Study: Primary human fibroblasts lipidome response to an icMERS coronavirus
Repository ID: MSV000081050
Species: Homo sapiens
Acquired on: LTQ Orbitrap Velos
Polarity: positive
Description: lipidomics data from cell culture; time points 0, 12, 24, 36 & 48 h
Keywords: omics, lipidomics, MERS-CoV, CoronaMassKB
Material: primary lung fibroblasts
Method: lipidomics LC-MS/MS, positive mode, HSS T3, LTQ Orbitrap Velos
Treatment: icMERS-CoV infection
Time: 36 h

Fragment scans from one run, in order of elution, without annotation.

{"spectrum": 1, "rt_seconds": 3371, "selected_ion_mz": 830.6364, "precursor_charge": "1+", "peaks": [[95.0852, 58], [124.9997, 85], [146.9817, 891], [184.0734, 999], [185.0777, 46], [248.1043, 42], [339.2915, 42], [625.5187, 92], [647.5002, 435]]}

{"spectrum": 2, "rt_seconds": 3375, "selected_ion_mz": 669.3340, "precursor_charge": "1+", "peaks": [[277.2590, 115], [295.2825, 999], [340.0127, 332], [650.9448, 67], [652.2747, 931]]}

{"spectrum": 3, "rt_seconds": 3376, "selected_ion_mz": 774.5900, "peaks": [[184.0435, 999], [185.0113, 218], [186.0043, 48], [390.3221, 40], [650.6572, 47], [730.6232, 204], [731.6432, 107]]}

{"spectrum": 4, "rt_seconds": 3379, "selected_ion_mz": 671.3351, "peaks": [[277.3104, 52], [295.2993, 435], [296.3485, 172], [297.3401, 221], [340.0081, 86], [341.0818, 72], [341.9983, 161], [652.5961, 69], [654.2423, 999]]}

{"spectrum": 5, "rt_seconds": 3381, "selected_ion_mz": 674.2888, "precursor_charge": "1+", "peaks": [[311.3499, 237], [364.3081, 999], [390.3990, 52], [655.7781, 51], [656.6450, 260], [657.5293, 111]]}

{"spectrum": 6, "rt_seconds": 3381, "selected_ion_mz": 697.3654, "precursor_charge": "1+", "peaks": [[311.3741, 76], [571.9066, 56], [572.6089, 116], [573.6572, 199], [577.7404, 123], [599.5745, 999], [638.7599, 49], [653.7709, 64], [679.7449, 122], [680.6249, 89]]}

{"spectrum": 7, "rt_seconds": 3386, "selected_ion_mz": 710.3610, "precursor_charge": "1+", "peaks": [[184.1382, 154], [350.2549, 104], [530.6371, 98], [563.6588, 85], [585.5969, 999], [586.6813, 919], [652.7754, 92], [667.6752, 81], [691.9233, 110], [692.7955, 203]]}

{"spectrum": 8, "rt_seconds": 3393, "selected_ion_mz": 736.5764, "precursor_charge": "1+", "peaks": [[184.0735, 999], [185.0770, 246], [186.0777, 101]]}

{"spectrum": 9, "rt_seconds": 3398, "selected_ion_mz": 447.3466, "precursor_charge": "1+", "peaks": [[85.0301, 253], [99.0531, 182], [141.0175, 890], [148.9401, 65], [289.1340, 999], [307.1655, 366], [429.4075, 51], [431.2089, 42]]}

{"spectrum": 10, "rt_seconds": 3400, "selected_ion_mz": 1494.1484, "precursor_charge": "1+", "peaks": [[734.6567, 894], [748.6903, 133], [760.6620, 999], [774.6765, 141], [917.7257, 52], [943.7792, 54], [1435.1858, 57]]}

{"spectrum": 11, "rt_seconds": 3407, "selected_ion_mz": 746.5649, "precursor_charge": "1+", "peaks": [[184.0345, 999], [185.0396, 46], [603.6649, 91], [604.6826, 233], [605.6465, 869]]}

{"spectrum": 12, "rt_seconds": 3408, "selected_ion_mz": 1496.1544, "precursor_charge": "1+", "peaks": [[734.7409, 578], [735.7427, 880], [736.7327, 390], [748.7363, 94], [749.7689, 132], [760.7579, 623], [761.7780, 999], [762.7438, 464], [775.7481, 141], [1437.2670, 92]]}

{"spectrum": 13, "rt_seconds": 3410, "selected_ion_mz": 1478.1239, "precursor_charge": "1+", "peaks": [[718.6826, 999], [732.6971, 95], [734.6844, 46], [744.7534, 67], [760.7072, 648], [774.7846, 132], [943.7549, 87], [1419.2299, 65]]}

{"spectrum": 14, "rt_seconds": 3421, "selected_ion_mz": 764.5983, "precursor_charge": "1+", "peaks": [[124.9998, 85], [184.0735, 999], [185.0770, 433], [186.0778, 438], [187.0815, 81]]}

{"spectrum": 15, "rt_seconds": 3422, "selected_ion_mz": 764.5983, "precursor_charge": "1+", "peaks": [[183.9950, 999], [185.0097, 458], [185.9912, 539], [187.0235, 118], [378.3227, 97], [705.6246, 57]]}

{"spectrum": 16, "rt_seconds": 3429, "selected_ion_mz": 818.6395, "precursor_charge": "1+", "peaks": [[184.0096, 531], [633.6976, 315], [677.6434, 138], [759.6979, 258], [760.8240, 999]]}

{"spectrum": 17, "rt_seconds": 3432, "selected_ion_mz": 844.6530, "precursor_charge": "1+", "peaks": [[184.0161, 212], [657.5878, 50], [658.8401, 72], [659.7364, 999], [661.7042, 58], [703.6697, 570], [784.7802, 66], [785.6317, 524], [786.6879, 639], [826.8215, 66]]}

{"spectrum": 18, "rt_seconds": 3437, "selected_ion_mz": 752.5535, "peaks": [[363.3524, 300], [364.3268, 149], [365.3267, 180], [366.3391, 92], [388.3752, 76], [390.3672, 999], [392.3775, 132], [393.3718, 97], [611.6633, 830], [734.6548, 216]]}

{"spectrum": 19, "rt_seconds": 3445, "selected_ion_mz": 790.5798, "peaks": [[120.9661, 88], [164.0084, 235], [184.0735, 999], [185.0770, 349], [186.0778, 301], [187.0814, 54], [627.5351, 108], [649.5173, 630], [731.4993, 55], [747.4942, 197]]}

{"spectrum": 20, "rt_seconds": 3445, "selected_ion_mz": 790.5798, "peaks": [[183.9880, 777], [184.9987, 266], [186.0027, 227], [186.9686, 45], [605.6373, 679], [649.6013, 999], [667.6584, 57], [731.5458, 232], [747.5646, 920]]}

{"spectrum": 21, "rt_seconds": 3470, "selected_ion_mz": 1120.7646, "peaks": [[616.7085, 599], [634.8987, 114], [778.8802, 108], [796.8495, 44], [940.9560, 126], [958.3995, 112], [959.0580, 94], [1008.8412, 42], [1102.8995, 999]]}

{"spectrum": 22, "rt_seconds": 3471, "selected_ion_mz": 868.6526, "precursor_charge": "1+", "peaks": [[184.0735, 999], [504.3440, 192], [683.5947, 149], [685.4169, 441], [727.5665, 50]]}

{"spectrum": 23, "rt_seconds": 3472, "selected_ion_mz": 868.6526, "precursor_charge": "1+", "peaks": [[184.0319, 53], [504.4189, 77], [586.2945, 75], [683.6707, 999], [685.4885, 131], [783.7698, 50], [808.8588, 84], [809.6628, 160], [810.7406, 481], [850.7196, 72]]}

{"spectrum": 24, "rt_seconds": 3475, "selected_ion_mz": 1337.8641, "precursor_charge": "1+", "peaks": [[630.7100, 484], [786.7270, 801], [848.6865, 335], [954.9584, 487], [969.9583, 251], [971.9033, 818], [1117.0712, 999], [1132.9026, 338], [1135.1368, 635], [1320.0884, 697]]}

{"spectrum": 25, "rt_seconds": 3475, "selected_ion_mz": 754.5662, "peaks": [[146.9818, 353], [164.0084, 900], [184.0735, 441], [389.3053, 494], [390.3087, 999], [391.3116, 776], [571.4675, 362], [591.5356, 647], [613.5156, 942], [711.4935, 497]]}

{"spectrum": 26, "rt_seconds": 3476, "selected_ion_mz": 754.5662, "peaks": [[364.3441, 791], [365.3338, 999], [366.3149, 464], [389.3613, 264], [390.3887, 472], [391.3792, 314], [613.7343, 135], [695.6188, 171], [711.6138, 122], [736.6914, 289]]}

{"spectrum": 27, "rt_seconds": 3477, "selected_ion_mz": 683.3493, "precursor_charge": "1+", "peaks": [[291.3330, 154], [309.2991, 843], [340.0425, 226], [552.8462, 54], [627.6776, 67], [665.0506, 189], [666.2089, 999], [666.8903, 45]]}

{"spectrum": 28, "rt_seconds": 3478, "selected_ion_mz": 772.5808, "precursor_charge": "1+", "peaks": [[183.9971, 999], [603.7122, 48], [629.6476, 77], [630.6926, 176], [631.6680, 661], [712.6755, 59], [713.5580, 45]]}

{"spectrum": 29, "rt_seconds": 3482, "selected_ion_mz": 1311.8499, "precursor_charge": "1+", "peaks": [[760.7451, 710], [808.9579, 367], [928.8785, 853], [971.6942, 407], [1029.8384, 400], [1090.9940, 606], [1109.1609, 534], [1112.1333, 261], [1150.2778, 531], [1294.1129, 999]]}

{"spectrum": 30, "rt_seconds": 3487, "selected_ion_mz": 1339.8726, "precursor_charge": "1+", "peaks": [[630.5966, 268], [760.8635, 865], [786.7316, 984], [787.7508, 999], [972.7446, 577], [1117.9720, 398], [1177.5404, 283], [1279.3148, 384], [1293.8312, 269], [1322.0979, 606]]}
